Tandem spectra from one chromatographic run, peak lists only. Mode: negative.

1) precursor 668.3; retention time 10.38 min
#ProductMz,Relative intensity
312.3,100.0
126.9,59.6
533.3,54.5
534.4,41.4
151.0,38.4

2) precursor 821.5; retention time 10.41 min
#ProductMz,Relative intensity
821.5,100.0
126.9,18.8
819.5,8.3
821.3,3.9
113.0,3.4

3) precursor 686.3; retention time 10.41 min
#ProductMz,Relative intensity
641.6,100.0
312.3,43.2
642.6,42.3
684.5,34.1
642.6,31.5
281.2,22.4
126.9,20.8
516.3,18.9
401.3,12.9
684.5,11.7

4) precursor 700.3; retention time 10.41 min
#ProductMz,Relative intensity
641.6,100.0
312.3,45.3
367.4,43.7
368.4,38.3
642.6,22.2
313.3,11.8
126.9,9.5
369.4,7.6
496.3,7.3
497.3,7.0
516.3,6.9
476.3,6.4
265.0,5.7
588.3,5.7

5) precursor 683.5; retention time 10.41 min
#ProductMz,Relative intensity
683.5,100.0
281.2,51.3
126.9,11.4
496.3,9.8
312.3,9.6
312.3,9.6

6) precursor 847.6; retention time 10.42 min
#ProductMz,Relative intensity
126.9,100.0
847.6,70.4
473.4,11.9
845.6,11.9

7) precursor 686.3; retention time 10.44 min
#ProductMz,Relative intensity
641.6,100.0
642.6,45.2
312.3,43.3
684.5,32.2
282.3,18.1
113.1,16.0
126.9,10.2
684.5,9.8

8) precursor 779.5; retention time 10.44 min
#ProductMz,Relative intensity
251.2,100.0
249.2,84.5
487.3,21.4
250.2,12.9
252.2,12.7
253.1,5.2
235.1,5.1
488.3,4.9
719.5,4.1

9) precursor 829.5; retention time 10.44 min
#ProductMz,Relative intensity
301.2,100.0
249.2,72.1
302.2,24.5
537.3,11.3
250.2,9.6
485.3,7.9
253.1,5.4

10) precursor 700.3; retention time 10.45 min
#ProductMz,Relative intensity
641.6,100.0
312.3,68.9
368.4,30.2
367.4,28.7
642.6,19.9
516.3,15.1
496.3,9.7
369.4,7.8
456.3,7.8
476.3,6.0
305.0,5.1
700.4,4.9
126.9,4.8
416.3,4.8
517.3,4.7
540.3,4.7
313.3,4.6
181.0,4.3

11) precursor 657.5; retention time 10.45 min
#ProductMz,Relative intensity
657.5,100.0
281.2,44.6
255.2,21.1
657.4,15.2
277.5,14.5
267.2,12.1
256.2,11.1
611.3,9.2

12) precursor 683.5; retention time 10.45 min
#ProductMz,Relative intensity
683.5,100.0
281.3,49.4
312.3,23.1
313.3,18.7
353.3,15.5
126.9,14.9
636.6,11.7

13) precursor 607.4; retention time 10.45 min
#ProductMz,Relative intensity
126.9,100.0

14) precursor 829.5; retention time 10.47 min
#ProductMz,Relative intensity
301.2,100.0
249.2,79.4
302.2,20.7
250.2,13.2
537.3,12.2
485.3,6.2
253.1,5.4
538.3,4.1

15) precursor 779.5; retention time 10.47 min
#ProductMz,Relative intensity
251.2,100.0
249.2,88.0
487.3,18.9
252.2,16.1
250.2,15.6
488.3,5.1
719.5,5.0
235.1,4.7
485.3,4.3

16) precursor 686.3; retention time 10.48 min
#ProductMz,Relative intensity
641.6,100.0
642.6,21.1
476.3,13.6
684.5,13.2
684.5,11.9
312.3,11.7
282.3,8.9
313.3,8.6
205.7,6.0

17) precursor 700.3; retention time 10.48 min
#ProductMz,Relative intensity
641.6,100.0
312.3,66.2
642.6,23.8
368.4,20.3
313.3,17.2
456.3,15.9
496.3,10.2
516.3,8.2
497.3,7.4
367.4,6.7
700.4,6.2
476.3,5.8
285.0,5.4
126.9,4.9
560.3,4.0
700.6,4.0

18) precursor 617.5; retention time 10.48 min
#ProductMz,Relative intensity
363.2,100.0
601.5,100.0
531.4,94.1
617.5,50.2
364.2,41.6
532.4,40.3
602.5,40.3
126.9,16.3
603.5,15.3
533.4,14.3

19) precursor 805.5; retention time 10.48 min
#ProductMz,Relative intensity
805.5,100.0
126.9,37.3
161.1,36.3
329.3,28.9
744.6,21.1
201.0,19.0
315.2,19.0
805.6,18.0
275.2,16.2

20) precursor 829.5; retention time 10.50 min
#ProductMz,Relative intensity
301.2,100.0
249.2,62.9
302.2,18.9
537.3,9.8
250.2,9.5
253.1,5.9
485.3,5.5

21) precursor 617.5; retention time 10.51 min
#ProductMz,Relative intensity
363.2,100.0
601.5,71.6
531.4,69.5
617.5,40.5
602.5,31.5
532.4,27.6
364.2,24.3
602.4,9.6
269.2,8.0
255.2,7.4

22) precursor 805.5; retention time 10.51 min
#ProductMz,Relative intensity
805.5,100.0
126.9,96.4
329.3,69.1
746.6,33.3
161.1,32.1
423.3,31.5
473.4,30.3
251.2,26.7
745.6,24.2

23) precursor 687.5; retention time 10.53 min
#ProductMz,Relative intensity
687.5,100.0
641.6,16.4
642.6,7.0
476.3,1.9
313.3,1.8
643.6,1.6
685.5,1.4
210.0,1.0
678.8,1.0

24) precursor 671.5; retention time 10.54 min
#ProductMz,Relative intensity
671.5,100.0
281.2,28.9
269.2,10.1
282.3,6.0
612.3,5.0
593.3,4.6
282.3,4.3
535.3,4.0
611.3,4.0
270.3,3.2
283.3,3.1
284.3,3.0

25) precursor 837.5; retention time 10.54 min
#ProductMz,Relative intensity
317.2,100.0
299.2,58.4
255.2,54.9
791.5,27.4
256.2,20.0
253.1,18.4
126.9,14.8
491.3,14.8
837.5,14.4
259.2,13.8
300.2,13.8
318.2,12.4
792.5,11.8
143.6,10.5
254.9,8.0
235.1,7.6
833.9,7.4
179.1,7.2

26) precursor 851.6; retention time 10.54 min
#ProductMz,Relative intensity
126.9,100.0
317.2,97.7
255.2,77.4
299.2,48.8
491.3,47.3
535.3,29.1
492.3,25.1
791.5,24.7
553.3,18.7
792.5,17.2
791.5,15.6
253.1,15.4
273.2,14.5
137.1,13.7
256.2,13.5
318.2,12.9
216.8,11.6
255.3,11.4

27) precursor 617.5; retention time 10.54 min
#ProductMz,Relative intensity
531.4,100.0
363.2,83.8
601.5,82.8
532.4,51.8
602.5,50.5
617.5,36.4
364.2,16.9
284.3,14.4
617.5,14.1
283.3,12.1
365.2,9.9

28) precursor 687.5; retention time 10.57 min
#ProductMz,Relative intensity
687.5,100.0
641.6,9.0
642.6,5.1
687.4,1.2
312.3,1.2
214.8,1.0
643.6,1.0
642.6,0.8
687.4,0.8

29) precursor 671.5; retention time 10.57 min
#ProductMz,Relative intensity
671.5,100.0
269.2,17.2
281.2,16.4
611.3,8.5
126.9,5.8
296.2,5.8
282.2,5.6
282.3,5.2
671.6,5.2
339.3,4.7
534.4,4.6
151.0,3.6

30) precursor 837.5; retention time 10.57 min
#ProductMz,Relative intensity
317.2,100.0
255.2,59.4
491.3,27.9
299.2,20.4
318.2,19.4
126.9,18.9
253.1,14.2
791.5,14.0
792.5,13.1
535.3,12.1
492.3,10.1
553.3,8.8
300.2,8.1
256.2,7.5
773.5,6.9
116.9,5.8
536.3,5.3
219.1,4.9

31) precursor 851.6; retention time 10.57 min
#ProductMz,Relative intensity
317.2,100.0
255.2,83.6
126.9,34.7
491.3,26.0
791.5,23.0
299.2,22.4
318.2,21.0
253.1,10.8
256.2,10.1
536.3,10.1
315.2,9.7
235.1,7.8
553.3,7.6
792.5,7.5
179.1,7.1
219.1,7.1
156.9,6.8
773.5,6.6

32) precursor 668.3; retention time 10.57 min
#ProductMz,Relative intensity
534.4,100.0
620.5,83.3
263.2,71.7
376.7,65.0

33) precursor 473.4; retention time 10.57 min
#ProductMz,Relative intensity
473.4,100.0
457.4,11.4
219.1,10.5
387.3,9.1

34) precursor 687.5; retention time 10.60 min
#ProductMz,Relative intensity
687.5,100.0
641.6,19.0
642.6,7.5
643.6,2.7
313.3,2.7
134.9,1.7
214.8,1.7
643.6,1.5

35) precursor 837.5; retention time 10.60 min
#ProductMz,Relative intensity
317.2,100.0
255.2,95.8
126.9,55.0
299.2,48.4
491.3,41.8
791.5,40.6
318.2,40.3
535.3,38.4
792.5,35.0
553.3,32.3
793.5,18.3
281.2,16.6
492.3,15.4
256.2,14.7
253.1,14.2
300.2,12.5
554.3,9.5
254.8,9.0

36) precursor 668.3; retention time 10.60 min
#ProductMz,Relative intensity
620.5,100.0
337.3,95.6
126.9,88.9
340.3,84.4
574.5,84.4
119.0,82.2
533.4,82.2

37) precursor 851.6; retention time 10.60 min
#ProductMz,Relative intensity
317.2,100.0
255.2,51.4
126.9,38.8
491.3,36.1
299.2,35.8
791.5,30.9
535.3,28.6
318.2,22.6
256.2,20.4
792.5,17.4
553.3,16.6
219.1,11.7
179.1,9.8
693.5,8.7
773.5,8.3
536.3,7.9
301.2,7.6
235.1,6.3

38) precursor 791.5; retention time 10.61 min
#ProductMz,Relative intensity
255.2,100.0
126.9,87.5
249.2,71.8
317.2,63.9
277.2,35.3
299.2,24.7
513.3,20.8
485.7,19.6
553.3,16.9
491.3,16.1
235.1,15.7
535.3,14.9
745.5,14.9
461.4,14.5

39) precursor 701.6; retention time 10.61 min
#ProductMz,Relative intensity
641.6,100.0
642.6,48.5
312.3,26.0
643.6,10.8
313.3,8.8
643.6,8.1
265.0,6.8
367.4,5.8
126.9,5.1
701.5,4.9
321.0,4.7

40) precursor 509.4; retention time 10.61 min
#ProductMz,Relative intensity
235.1,100.0

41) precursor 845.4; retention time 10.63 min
#ProductMz,Relative intensity
126.9,100.0
845.4,50.2
275.2,19.3
302.2,19.3
845.6,17.7
227.2,11.5
201.1,10.7

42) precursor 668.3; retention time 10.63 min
#ProductMz,Relative intensity
126.9,100.0
604.4,48.6
534.3,47.6
157.1,42.8
533.4,41.9
312.3,40.9

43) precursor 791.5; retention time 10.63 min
#ProductMz,Relative intensity
255.2,100.0
251.2,60.5
275.2,56.9
317.2,51.0
277.2,50.2
744.6,30.4
256.2,30.0
249.2,28.9
126.9,27.7
791.5,26.9
236.0,22.1
513.3,17.4
491.3,17.0
745.5,16.2
111.0,15.8

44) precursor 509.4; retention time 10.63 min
#ProductMz,Relative intensity
126.9,100.0

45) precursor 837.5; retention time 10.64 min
#ProductMz,Relative intensity
317.2,100.0
255.2,71.4
299.2,54.0
791.5,38.2
253.1,29.0
126.9,27.1
491.3,21.8
301.2,19.3
300.2,16.0
256.2,14.9
792.5,12.4
553.3,11.5
315.2,10.7
535.3,10.7
179.1,9.5
536.3,9.5
535.3,9.2
161.0,7.4

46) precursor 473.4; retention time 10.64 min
#ProductMz,Relative intensity
473.4,100.0
219.1,11.2
457.4,5.8

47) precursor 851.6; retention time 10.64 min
#ProductMz,Relative intensity
317.2,100.0
255.2,58.2
299.2,53.1
791.5,43.8
491.3,40.6
318.2,39.5
126.9,32.5
253.1,30.4
553.3,29.7
235.1,28.2
535.3,21.0
256.2,19.3
300.2,18.4
554.3,16.1
179.1,15.6
315.2,14.1
773.5,13.9
774.5,13.7

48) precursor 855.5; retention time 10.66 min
#ProductMz,Relative intensity
301.2,100.0
275.2,52.7
302.2,19.3
276.2,15.3
537.3,10.0
795.5,7.1
253.1,6.4
511.3,4.4

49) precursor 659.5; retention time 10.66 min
#ProductMz,Relative intensity
659.5,100.0
269.3,58.3
270.3,28.6
126.9,17.6
255.2,11.8
659.5,10.6

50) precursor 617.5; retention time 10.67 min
#ProductMz,Relative intensity
531.4,100.0
601.4,85.4
363.2,77.7
364.2,45.9
617.5,38.0
602.4,35.5
532.4,23.8
601.4,12.1

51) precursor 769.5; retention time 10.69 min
#ProductMz,Relative intensity
769.5,100.0
126.9,42.0
255.2,3.5
769.5,3.1
301.2,3.0
113.0,2.7
767.5,2.5
249.2,2.1
294.2,1.9
767.5,1.8
249.2,1.7

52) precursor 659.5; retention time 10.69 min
#ProductMz,Relative intensity
659.5,100.0
269.3,24.0
126.9,18.5
270.3,7.8

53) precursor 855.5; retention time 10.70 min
#ProductMz,Relative intensity
301.2,100.0
275.2,50.2
302.2,13.2
537.3,12.4
276.2,11.8
126.9,8.1
255.2,7.6
235.1,7.3
253.1,7.0
795.5,6.5
511.3,4.5

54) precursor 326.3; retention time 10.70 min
#ProductMz,Relative intensity
325.3,100.0
325.2,78.9

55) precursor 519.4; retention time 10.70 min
#ProductMz,Relative intensity
473.4,100.0
474.4,37.5
475.4,5.6
463.3,4.6

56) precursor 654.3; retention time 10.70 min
#ProductMz,Relative intensity
113.0,100.0
312.3,10.4
415.1,6.8
119.0,5.4
119.0,5.3

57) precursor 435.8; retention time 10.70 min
#ProductMz,Relative intensity
255.2,100.0

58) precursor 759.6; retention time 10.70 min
#ProductMz,Relative intensity
759.6,100.0
161.1,39.1
329.3,31.4
283.3,16.3
116.9,8.1

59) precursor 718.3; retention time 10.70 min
#ProductMz,Relative intensity
312.3,100.0
249.2,20.4
313.3,15.0
251.2,13.1
253.1,10.9

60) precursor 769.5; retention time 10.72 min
#ProductMz,Relative intensity
769.5,100.0
126.9,52.4
255.2,5.4
301.2,3.4
281.2,3.2
513.3,2.7
302.2,2.7
537.3,2.2
505.3,2.1

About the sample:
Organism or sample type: Asparagopsis taxiformis
MS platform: Bruker timsTOF
Time: Winter
Sampling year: 2022
Material: gametophyte thalli
Run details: temp: 21
Project: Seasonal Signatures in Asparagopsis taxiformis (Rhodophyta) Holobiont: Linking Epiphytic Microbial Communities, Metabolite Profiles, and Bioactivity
